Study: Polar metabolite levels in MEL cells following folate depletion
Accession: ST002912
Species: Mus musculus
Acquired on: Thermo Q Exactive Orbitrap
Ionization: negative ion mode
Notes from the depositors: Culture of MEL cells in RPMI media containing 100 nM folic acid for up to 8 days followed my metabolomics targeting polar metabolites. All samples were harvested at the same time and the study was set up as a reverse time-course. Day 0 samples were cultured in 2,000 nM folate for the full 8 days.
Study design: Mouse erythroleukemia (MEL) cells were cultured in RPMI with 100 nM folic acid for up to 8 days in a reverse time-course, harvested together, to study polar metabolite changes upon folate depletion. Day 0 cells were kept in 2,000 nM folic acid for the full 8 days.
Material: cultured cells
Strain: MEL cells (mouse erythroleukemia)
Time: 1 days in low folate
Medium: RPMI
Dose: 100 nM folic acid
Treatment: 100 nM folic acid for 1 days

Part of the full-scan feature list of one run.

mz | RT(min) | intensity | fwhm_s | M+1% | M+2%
830.598 | 1.69 | 1.4e5 | 13 | 56 | -
673.487 | 1.69 | 1.4e5 | 27 | - | -
742.545 | 1.69 | 1.4e5 | 16 | 43 | -
778.532 | 1.69 | 1.4e5 | 11 | - | -
311.100 | 1.69 | 1.2e5 | 6 | - | -
724.535 | 1.69 | 1.1e5 | 19 | - | -
688.498 | 1.69 | 1.0e5 | 19 | - | -
88.063 | 1.69 | 8.4e4 | 14 | - | -
661.449 | 1.69 | 7.2e4 | 7 | - | -
353.344 | 1.69 | 7.1e4 | 14 | - | -
91.178 | 1.69 | 6.7e4 | 19 | - | -
88.062 | 1.69 | 6.5e4 | 10 | - | -
873.558 | 1.69 | 6.4e4 | 10 | - | -
90.954 | 1.69 | 6.4e4 | 11 | - | -
752.555 | 1.69 | 5.7e4 | 29 | - | -
395.392 | 1.69 | 5.6e4 | 13 | - | -
297.281 | 1.69 | 5.6e4 | 7 | - | -
91.177 | 1.69 | 4.6e4 | 9 | - | -
813.555 | 1.69 | 4.5e4 | 10 | - | -
273.128 | 1.71 | 2.0e5 | 11 | - | -
397.228 | 1.71 | 1.5e5 | 13 | - | -
689.480 | 1.71 | 1.5e5 | 11 | 53 | -
509.290 | 1.71 | 1.3e5 | 11 | - | -
327.234 | 1.71 | 1.3e5 | 10 | - | -
298.158 | 1.71 | 1.3e5 | 11 | - | -
415.345 | 1.71 | 9.1e4 | 14 | - | -
307.266 | 1.71 | 9.1e4 | 9 | - | -
417.361 | 1.71 | 8.5e4 | 11 | - | -
750.549 | 1.71 | 8.1e4 | 32 | - | -
481.260 | 1.71 | 7.0e4 | 6 | - | -
698.519 | 1.71 | 6.9e4 | 24 | - | -
353.181 | 1.71 | 6.6e4 | 7 | - | -
864.579 | 1.71 | 6.6e4 | 30 | - | -
305.250 | 1.71 | 6.4e4 | 13 | - | -
329.250 | 1.71 | 5.4e4 | 9 | - | -
507.275 | 1.71 | 4.6e4 | 6 | - | -
389.329 | 1.73 | 4.6e5 | 13 | 21 | -
740.529 | 1.73 | 1.6e5 | 19 | - | -
291.201 | 1.73 | 1.5e5 | 11 | - | -
483.276 | 1.73 | 1.4e5 | 10 | - | -
303.234 | 1.73 | 1.2e5 | 13 | - | -
481.750 | 1.73 | 1.1e5 | 23 | - | -
343.172 | 1.73 | 9.2e4 | 11 | - | -
828.582 | 1.73 | 8.3e4 | 29 | - | -
305.217 | 1.73 | 8.2e4 | 11 | - | -
313.276 | 1.73 | 8.1e4 | 14 | - | -
329.307 | 1.73 | 7.9e4 | 14 | - | -
436.245 | 1.73 | 7.5e4 | 19 | - | -
710.431 | 1.73 | 7.0e4 | 10 | - | -
239.239 | 1.73 | 5.7e4 | 9 | - | -
644.603 | 1.76 | 3.2e5 | 16 | 40 | -
277.185 | 1.76 | 2.3e5 | 11 | - | -
646.619 | 1.76 | 2.2e5 | 19 | 46 | -
297.245 | 1.76 | 2.2e5 | 13 | - | -
390.241 | 1.76 | 1.9e5 | 13 | - | -
325.149 | 1.76 | 1.4e5 | 9 | - | -
447.136 | 1.76 | 1.3e5 | 10 | - | -
716.529 | 1.76 | 1.2e5 | 33 | - | -
618.588 | 1.76 | 1.2e5 | 14 | - | -
218.987 | 1.76 | 1.1e5 | 9 | - | -
339.165 | 1.76 | 1.1e5 | 9 | - | -
266.152 | 1.76 | 1.0e5 | 13 | - | -
763.568 | 1.76 | 9.1e4 | 32 | - | -
287.260 | 1.76 | 8.4e4 | 10 | - | -
196.026 | 1.76 | 7.3e4 | 29 | - | -
568.272 | 1.76 | 5.3e4 | 10 | - | -
80.012 | 1.76 | 4.8e4 | 9 | - | -
280.953 | 1.78 | 2.5e5 | 7 | - | -
388.157 | 1.78 | 2.1e5 | 13 | - | -
528.275 | 1.78 | 1.2e5 | 14 | - | -
248.081 | 1.78 | 8.5e4 | 16 | - | -
341.181 | 1.78 | 6.4e4 | 9 | - | -
323.151 | 1.78 | 6.2e4 | 17 | - | -
361.298 | 1.78 | 5.3e4 | 7 | - | -
196.985 | 1.78 | 5.3e4 | 7 | - | -
239.130 | 1.81 | 2.1e5 | 13 | - | -
470.256 | 1.81 | 1.9e5 | 29 | - | -
522.285 | 1.81 | 1.8e5 | 14 | 25 | -
524.301 | 1.81 | 1.7e5 | 20 | - | -
240.059 | 1.81 | 1.5e5 | 11 | - | -
481.247 | 1.81 | 1.3e5 | 29 | - | -
235.171 | 1.81 | 1.3e5 | 16 | - | -
621.308 | 1.81 | 1.1e5 | 14 | - | -
299.203 | 1.81 | 1.0e5 | 13 | - | -
241.057 | 1.81 | 9.7e4 | 19 | - | -
327.165 | 1.81 | 6.7e4 | 7 | - | -
359.282 | 1.81 | 6.4e4 | 13 | - | -
301.218 | 1.81 | 5.4e4 | 10 | - | -
526.259 | 1.81 | 4.9e4 | 14 | - | -
309.172 | 1.83 | 4.0e5 | 14 | 19 | -
297.148 | 1.83 | 3.0e5 | 9 | - | -
236.106 | 1.83 | 2.5e5 | 12 | - | -
223.029 | 1.83 | 2.1e5 | 23 | - | -
456.241 | 1.83 | 1.3e5 | 19 | - | -
619.293 | 1.83 | 1.1e5 | 14 | - | -
341.162 | 1.83 | 9.6e4 | 13 | - | -
480.312 | 1.83 | 9.3e4 | 24 | - | -
236.097 | 1.83 | 8.8e4 | 7 | - | -
506.290 | 1.83 | 5.1e4 | 16 | - | -
251.166 | 1.83 | 4.3e4 | 16 | - | -
261.150 | 1.83 | 4.1e4 | 32 | - | -
291.125 | 1.85 | 5.6e5 | 16 | 39 | -
163.062 | 1.85 | 4.2e5 | 10 | - | -
219.176 | 1.85 | 3.8e5 | 22 | 19 | -
221.155 | 1.85 | 3.5e5 | 13 | - | -
271.229 | 1.85 | 3.0e5 | 13 | 21 | -
571.292 | 1.85 | 3.0e5 | 17 | 26 | -
168.990 | 1.85 | 2.8e5 | 6 | - | -
435.253 | 1.85 | 1.8e5 | 19 | - | -
467.280 | 1.85 | 1.6e5 | 19 | - | -
423.290 | 1.85 | 1.6e5 | 23 | - | -
244.138 | 1.85 | 1.5e5 | 10 | - | -
212.980 | 1.85 | 1.4e5 | 7 | - | -
464.317 | 1.85 | 1.1e5 | 23 | - | -
279.161 | 1.85 | 1.1e5 | 29 | - | -
195.140 | 1.85 | 7.5e4 | 10 | - | -
223.135 | 1.85 | 7.5e4 | 24 | - | -
570.381 | 1.85 | 7.3e4 | 20 | - | -
313.240 | 1.85 | 7.2e4 | 24 | - | -
482.296 | 1.85 | 6.7e4 | 10 | - | -
377.235 | 1.85 | 6.6e4 | 7 | - | -
207.140 | 1.85 | 6.2e4 | 23 | - | -
281.177 | 1.85 | 6.0e4 | 9 | - | -
197.119 | 1.85 | 5.2e4 | 22 | - | -
462.301 | 1.85 | 5.1e4 | 13 | - | -
237.150 | 1.85 | 5.0e4 | 12 | - | -
496.270 | 1.88 | 3.7e5 | 14 | 28 | -
584.360 | 1.88 | 3.6e5 | 20 | 32 | -
478.296 | 1.88 | 2.6e5 | 17 | 27 | -
193.091 | 1.88 | 2.3e5 | 6 | - | -
288.129 | 1.88 | 2.0e5 | 9 | - | -
482.256 | 1.88 | 1.8e5 | 29 | 60 | -
211.135 | 1.88 | 1.6e5 | 14 | - | -
325.167 | 1.88 | 1.3e5 | 39 | - | -
230.123 | 1.88 | 1.1e5 | 7 | - | -
220.147 | 1.88 | 7.8e4 | 17 | - | -
569.276 | 1.88 | 7.1e4 | 10 | - | -
255.125 | 1.88 | 6.4e4 | 25 | - | -
235.135 | 1.88 | 6.2e4 | 22 | - | -
313.130 | 1.88 | 6.0e4 | 12 | - | -
469.296 | 1.88 | 5.9e4 | 16 | - | -
604.328 | 1.88 | 5.4e4 | 16 | - | -
243.197 | 1.88 | 4.9e4 | 7 | - | -
134.895 | 1.88 | 4.7e4 | 13 | - | -
282.208 | 1.90 | 5.2e5 | 10 | 22 | -
568.365 | 1.90 | 1.6e5 | 19 | 29 | -
470.758 | 1.90 | 9.2e4 | 30 | - | -
285.208 | 1.90 | 8.2e4 | 35 | - | -
353.235 | 1.90 | 7.8e4 | 12 | - | -
540.332 | 1.90 | 6.9e4 | 16 | - | -
287.224 | 1.90 | 6.1e4 | 6 | - | -
311.224 | 1.90 | 5.3e4 | 14 | - | -
466.332 | 1.90 | 4.9e4 | 14 | - | -
285.135 | 1.90 | 4.5e4 | 19 | - | -
409.238 | 1.93 | 3.1e5 | 17 | 22 | -
253.145 | 1.93 | 2.8e5 | 10 | - | -
395.258 | 1.93 | 2.5e5 | 19 | 25 | -
436.285 | 1.93 | 1.6e5 | 19 | - | -
329.192 | 1.93 | 1.1e5 | 10 | - | -
580.329 | 1.93 | 8.8e4 | 13 | - | -
494.255 | 1.93 | 7.9e4 | 23 | - | -
295.156 | 1.93 | 7.9e4 | 33 | - | -
351.220 | 1.93 | 6.9e4 | 13 | - | -
225.150 | 1.93 | 6.7e4 | 20 | - | -
171.130 | 1.93 | 6.6e4 | 7 | - | -
197.155 | 1.93 | 5.1e4 | 10 | - | -
501.218 | 1.93 | 3.8e4 | 7 | - | -
542.348 | 1.95 | 4.4e5 | 20 | 31 | -
554.313 | 1.95 | 3.0e5 | 17 | 31 | -
452.280 | 1.95 | 2.4e5 | 16 | 33 | -
528.296 | 1.95 | 1.9e5 | 16 | 32 | -
216.107 | 1.95 | 1.6e5 | 7 | - | -
268.193 | 1.95 | 1.4e5 | 10 | - | -
469.248 | 1.95 | 1.1e5 | 23 | - | -
260.134 | 1.95 | 9.9e4 | 7 | - | -
407.222 | 1.95 | 9.6e4 | 13 | - | -
94.978 | 1.95 | 8.1e4 | 72 | - | -
421.274 | 1.95 | 7.8e4 | 16 | - | -
213.150 | 1.95 | 7.7e4 | 22 | - | -
450.265 | 1.95 | 7.3e4 | 13 | - | -
468.240 | 1.95 | 7.1e4 | 20 | - | -
438.301 | 1.95 | 6.3e4 | 16 | - | -
255.161 | 1.95 | 5.7e4 | 7 | - | -
327.219 | 1.95 | 5.7e4 | 9 | - | -
209.155 | 1.95 | 5.5e4 | 12 | - | -
337.207 | 1.95 | 5.0e4 | 22 | - | -
317.127 | 1.95 | 3.8e4 | 7 | - | -
149.010 | 1.97 | 1.8e5 | 7 | - | -
281.060 | 1.97 | 1.6e5 | 10 | - | -
329.235 | 1.97 | 1.2e5 | 13 | - | -
153.093 | 1.97 | 8.7e4 | 14 | - | -
437.269 | 1.97 | 7.2e4 | 20 | - | -
456.742 | 1.97 | 6.6e4 | 23 | - | -
471.264 | 1.97 | 6.1e4 | 22 | - | -
834.627 | 1.97 | 5.8e4 | 46 | - | -
193.087 | 1.97 | 5.0e4 | 16 | - | -
257.177 | 1.97 | 4.4e4 | 12 | - | -
228.198 | 2.00 | 2.6e5 | 12 | - | -
202.091 | 2.00 | 2.4e5 | 7 | - | -
177.093 | 2.00 | 1.5e5 | 10 | - | -
